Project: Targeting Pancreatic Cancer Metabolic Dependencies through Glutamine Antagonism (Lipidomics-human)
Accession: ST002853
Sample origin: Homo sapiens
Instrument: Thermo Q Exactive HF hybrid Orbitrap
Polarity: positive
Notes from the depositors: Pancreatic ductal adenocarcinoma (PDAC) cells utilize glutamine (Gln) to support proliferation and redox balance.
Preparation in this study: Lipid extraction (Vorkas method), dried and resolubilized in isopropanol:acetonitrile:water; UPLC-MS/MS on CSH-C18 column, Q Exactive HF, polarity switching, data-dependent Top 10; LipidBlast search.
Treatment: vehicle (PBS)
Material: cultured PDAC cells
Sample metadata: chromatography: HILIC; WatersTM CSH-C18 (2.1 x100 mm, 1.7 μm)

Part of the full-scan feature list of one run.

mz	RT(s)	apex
401.050	1027	4.1e4
423.032	1027	3.1e4
344.059	1029	1.6e5
250.051	1029	3.5e4
366.040	1029	3.4e4
276.071	1029	3.0e4
194.045	1029	2.4e4
212.056	1029	1.9e4
121.508	1030	1.9e4
121.486	1032	2.4e4
138.988	1033	2.2e4
97.974	1033	2.2e4
243.158	1034	4.7e4
124.041	1034	1.9e4
121.528	1036	2.5e4
77.753	1036	2.1e4
121.530	1040	2.5e4
121.485	1041	2.3e4
121.507	1043	1.9e4
121.485	1045	2.5e4
298.187	1045	2.5e4
77.753	1047	2.2e4
144.951	1048	1.8e4
77.775	1049	2.2e4
197.009	1056	2.0e4
77.776	1059	2.1e4
121.485	1060	2.5e4
121.531	1060	2.5e4
138.989	1060	2.1e4
77.776	1065	2.0e4
238.898	1065	1.8e4
121.484	1066	2.3e4
121.529	1067	2.4e4
121.507	1067	1.8e4
115.087	1069	4.1e4
70.066	1069	2.3e4
77.752	1069	2.2e4
83.086	1070	6.1e4
77.753	1072	1.9e4
77.754	1077	1.9e4
121.486	1081	2.4e4
121.530	1083	2.1e4
77.777	1084	2.2e4
121.531	1085	2.1e4
77.754	1085	2.1e4
177.958	1087	2.0e4
77.777	1088	1.9e4
204.901	1090	5.5e4
121.532	1090	2.6e4
77.755	1090	2.2e4
101.985	1091	3.5e4
125.954	1094	7.5e4
98.009	1094	2.4e4
161.129	1095	3.4e4
263.910	1097	3.4e4
121.486	1098	2.2e4
145.013	1102	2.0e4
123.595	1106	4.4e4
121.485	1108	2.5e4
144.950	1108	2.2e4
203.172	1109	2.4e4
77.776	1109	2.2e4
144.951	1109	1.9e4
212.986	1112	7.8e4
362.823	1112	1.9e4
98.995	1115	3.0e4
121.485	1116	2.5e4
77.753	1116	2.0e4
121.528	1119	2.5e4
77.775	1119	2.2e4
121.506	1119	1.9e4
117.103	1119	1.8e4
245.928	1120	2.4e4
157.029	1123	4.3e4
304.937	1124	8.2e4
296.852	1124	2.1e4
77.776	1124	2.0e4
77.753	1126	1.8e4
121.485	1133	2.5e4
303.903	1134	1.9e4
121.484	1137	2.5e4
77.775	1140	2.0e4
121.527	1142	2.5e4
121.529	1144	2.3e4
145.014	1159	2.0e4
262.888	1160	3.3e4
212.151	1160	3.2e4
121.528	1160	2.7e4
77.752	1160	2.3e4
257.933	1162	1.5e5
169.095	1162	5.4e4
191.103	1162	4.2e4
226.086	1163	5.4e4
129.103	1163	3.7e4
191.077	1163	3.6e4
88.088	1165	4.0e4
121.528	1165	2.5e4
267.113	1165	1.9e4
199.117	1166	2.9e4
199.091	1166	2.8e4
